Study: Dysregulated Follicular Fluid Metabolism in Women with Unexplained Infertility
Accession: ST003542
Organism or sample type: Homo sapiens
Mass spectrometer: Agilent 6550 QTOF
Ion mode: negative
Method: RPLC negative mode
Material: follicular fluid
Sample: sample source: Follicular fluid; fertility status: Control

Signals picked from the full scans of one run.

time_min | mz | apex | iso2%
17.44 | 228.9523 | 1.3e3 | -
17.44 | 314.8724 | 9.7e2 | -
17.44 | 124.9776 | 9.5e2 | -
17.44 | 226.9549 | 7.2e2 | -
17.44 | 238.9304 | 7.2e2 | -
17.44 | 185.9497 | 7.0e2 | -
17.44 | 191.9896 | 6.2e2 | -
17.44 | 188.9464 | 5.8e2 | -
17.44 | 139.9504 | 5.0e2 | -
17.44 | 178.8361 | 4.7e2 | -
17.46 | 158.9154 | 2.7e3 | -
17.46 | 200.9566 | 2.5e3 | -
17.46 | 210.9427 | 1.4e3 | -
17.46 | 202.9128 | 1.3e3 | -
17.46 | 278.9335 | 9.0e2 | -
17.46 | 165.8336 | 8.5e2 | -
17.46 | 165.9899 | 6.3e2 | -
17.46 | 300.8234 | 3.9e2 | -
17.46 | 146.0208 | 3.5e2 | -
17.46 | 175.9761 | 3.5e2 | -
17.48 | 170.9399 | 4.7e3 | -
17.48 | 160.9113 | 3.3e3 | -
17.48 | 236.9315 | 1.5e3 | -
17.48 | 136.9793 | 9.1e2 | -
17.48 | 238.8892 | 8.2e2 | -
17.48 | 212.9509 | 7.3e2 | -
17.48 | 188.9058 | 5.7e2 | -
17.49 | 172.9218 | 3.2e3 | -
17.49 | 194.9221 | 2.3e3 | -
17.49 | 130.9209 | 1.5e3 | -
17.49 | 212.8886 | 1.3e3 | -
17.49 | 278.9370 | 9.1e2 | -
17.49 | 126.9512 | 6.7e2 | -
17.49 | 222.9787 | 5.4e2 | -
17.49 | 209.0014 | 4.6e2 | -
17.49 | 261.8070 | 4.3e2 | -
17.49 | 167.8330 | 4.1e2 | -
17.49 | 322.9413 | 3.6e2 | -
17.51 | 132.9165 | 3.5e3 | -
17.51 | 210.8931 | 2.7e3 | -
17.51 | 202.9549 | 2.4e3 | -
17.51 | 134.9127 | 2.2e3 | -
17.51 | 158.9472 | 2.1e3 | -
17.51 | 196.9391 | 1.6e3 | -
17.51 | 118.9418 | 4.9e2 | -
17.51 | 152.8539 | 4.0e2 | -
17.54 | 154.9547 | 3.1e3 | -
17.54 | 182.9487 | 3.0e3 | -
17.54 | 246.9197 | 2.1e3 | -
17.54 | 186.9122 | 9.7e2 | -
17.54 | 214.9199 | 8.8e2 | -
17.54 | 312.8702 | 7.2e2 | -
17.54 | 276.8777 | 5.3e2 | -
17.54 | 186.9948 | 4.2e2 | -
17.54 | 173.9205 | 3.5e2 | -
17.54 | 128.9921 | 3.0e2 | -
17.56 | 230.9493 | 4.2e3 | -
17.56 | 296.9012 | 1.3e3 | -
17.56 | 252.8927 | 1.0e3 | -
17.56 | 250.8934 | 9.6e2 | -
17.56 | 278.8760 | 7.0e2 | -
17.56 | 157.9503 | 6.5e2 | -
17.56 | 332.9109 | 6.0e2 | -
17.56 | 175.9172 | 5.8e2 | -
17.56 | 301.8143 | 4.5e2 | -
17.56 | 281.9307 | 4.4e2 | -
17.56 | 252.9897 | 3.1e2 | -
17.56 | 332.8344 | 3.1e2 | -
17.58 | 218.9240 | 2.7e3 | -
17.58 | 200.9155 | 2.4e3 | -
17.58 | 208.8973 | 1.9e3 | -
17.58 | 217.8443 | 8.6e2 | -
17.58 | 248.9174 | 8.2e2 | -
17.58 | 120.9693 | 4.4e2 | -
17.58 | 124.9535 | 4.0e2 | -
17.58 | 270.7889 | 3.3e2 | -
17.59 | 192.9263 | 4.2e3 | -
17.59 | 234.9257 | 4.0e3 | -
17.59 | 222.9177 | 1.7e3 | -
17.59 | 279.8522 | 4.3e2 | -
17.59 | 282.9281 | 3.3e2 | -
17.61 | 252.9364 | 1.2e3 | -
17.61 | 204.9513 | 9.6e2 | -
17.61 | 256.9476 | 8.8e2 | -
17.61 | 298.8977 | 7.1e2 | -
17.61 | 185.9458 | 4.9e2 | -
17.61 | 292.8523 | 4.9e2 | -
17.61 | 221.9223 | 4.7e2 | -
17.63 | 270.9020 | 3.0e3 | 44
17.63 | 176.9113 | 2.4e3 | -
17.63 | 268.9064 | 1.2e3 | -
17.63 | 296.9437 | 1.2e3 | -
17.63 | 346.8813 | 1.1e3 | -
17.63 | 288.8709 | 6.4e2 | -
17.63 | 228.8492 | 6.2e2 | -
17.63 | 356.9116 | 5.8e2 | -
17.63 | 258.8110 | 5.8e2 | -
17.63 | 331.9095 | 5.6e2 | -
17.63 | 137.0192 | 5.0e2 | -
17.63 | 246.9921 | 3.2e2 | -
17.64 | 286.8727 | 7.8e2 | -
17.64 | 258.7595 | 3.8e2 | -
17.64 | 260.8115 | 3.4e2 | -
17.64 | 145.8783 | 3.1e2 | -
17.66 | 223.8348 | 2.0e3 | -
17.66 | 256.8157 | 1.1e3 | -
17.66 | 314.8682 | 8.5e2 | -
17.66 | 348.8816 | 7.0e2 | -
17.66 | 294.8404 | 4.9e2 | -
17.66 | 320.7354 | 3.8e2 | -
17.68 | 232.9288 | 1.6e3 | -
17.68 | 214.9218 | 1.0e3 | -
17.68 | 190.8848 | 8.0e2 | -
17.68 | 306.9301 | 7.8e2 | -
17.68 | 266.7917 | 5.8e2 | -
17.68 | 181.8926 | 5.5e2 | -
17.68 | 112.9192 | 4.1e2 | -
17.68 | 183.9093 | 3.9e2 | -
17.68 | 151.9158 | 3.6e2 | -
17.69 | 280.9309 | 2.2e3 | -
17.69 | 356.9056 | 4.6e2 | -
17.69 | 202.9906 | 4.2e2 | -
17.69 | 203.8320 | 3.4e2 | -
17.71 | 202.9124 | 9.7e2 | -
17.71 | 196.9354 | 8.6e2 | -
17.71 | 131.8857 | 6.5e2 | -
17.71 | 253.8206 | 5.2e2 | -
17.71 | 286.9058 | 4.4e2 | -
17.71 | 218.9838 | 4.3e2 | -
17.71 | 328.8555 | 3.2e2 | -
17.74 | 238.8878 | 7.3e2 | -
17.74 | 258.8146 | 7.1e2 | -
17.74 | 126.9987 | 5.2e2 | -
17.74 | 272.9628 | 3.0e2 | -
17.76 | 168.9879 | 5.9e2 | -
17.76 | 279.8491 | 5.0e2 | -
17.76 | 212.8556 | 4.6e2 | -
17.78 | 282.9237 | 4.8e2 | -
17.78 | 194.9856 | 4.5e2 | -
17.78 | 276.8787 | 4.3e2 | -
17.78 | 242.9829 | 4.2e2 | -
17.78 | 354.8749 | 3.3e2 | -
17.78 | 254.7647 | 3.2e2 | -
17.79 | 332.9097 | 7.1e2 | -
17.79 | 209.8253 | 4.6e2 | -
17.81 | 190.8479 | 2.8e2 | -
17.83 | 281.2423 | 6.5e2 | -
17.83 | 348.8795 | 6.4e2 | -
17.83 | 258.7589 | 5.3e2 | -
17.83 | 310.9042 | 4.3e2 | -
17.83 | 267.8417 | 4.2e2 | -
17.83 | 178.8324 | 3.7e2 | -
17.84 | 252.9337 | 1.2e3 | -
17.84 | 258.8110 | 6.0e2 | -
17.84 | 235.9262 | 5.5e2 | -
17.84 | 281.2390 | 4.8e2 | -
17.84 | 266.8470 | 3.5e2 | -
17.86 | 406.8937 | 1.0e3 | -
17.86 | 162.9954 | 8.1e2 | -
17.86 | 252.8897 | 7.4e2 | -
17.86 | 260.9255 | 5.8e2 | -
17.86 | 229.8682 | 4.9e2 | -
17.86 | 181.8348 | 4.6e2 | -
17.88 | 143.8601 | 6.4e2 | -
17.88 | 338.8919 | 4.0e2 | -
17.88 | 176.9568 | 3.3e2 | -
17.89 | 176.9070 | 1.2e3 | -
17.89 | 284.2609 | 4.6e2 | -
17.91 | 210.9434 | 1.1e3 | -
17.91 | 260.7798 | 6.9e2 | -
17.91 | 209.8283 | 6.6e2 | -
17.91 | 152.8769 | 6.2e2 | -
17.91 | 298.8982 | 5.4e2 | -
17.91 | 262.8479 | 3.7e2 | -
17.91 | 301.8174 | 3.5e2 | -
17.94 | 208.9290 | 7.4e2 | -
17.94 | 288.8683 | 4.3e2 | -
17.94 | 188.9746 | 3.8e2 | -
17.94 | 279.8522 | 3.4e2 | -
17.96 | 250.8988 | 6.5e2 | -
17.96 | 118.8968 | 4.7e2 | -
17.96 | 215.0036 | 3.7e2 | -
17.96 | 288.9082 | 3.6e2 | -
17.98 | 268.7932 | 8.6e2 | -
17.98 | 208.9263 | 6.3e2 | -
17.98 | 208.8406 | 4.2e2 | -
17.99 | 129.8885 | 5.7e2 | -
17.99 | 252.9875 | 4.7e2 | -
17.99 | 176.9940 | 3.2e2 | -
17.99 | 408.8908 | 2.8e2 | -
18.01 | 256.9454 | 5.1e2 | -
18.01 | 214.9188 | 5.0e2 | -
18.01 | 229.8707 | 4.7e2 | -
18.04 | 130.9884 | 8.5e2 | -
18.04 | 128.9917 | 4.4e2 | -
18.04 | 130.9617 | 4.2e2 | -
18.04 | 310.9024 | 3.6e2 | -
18.04 | 286.8733 | 3.5e2 | -
18.04 | 314.9079 | 2.6e2 | -
18.06 | 217.8446 | 8.9e2 | -
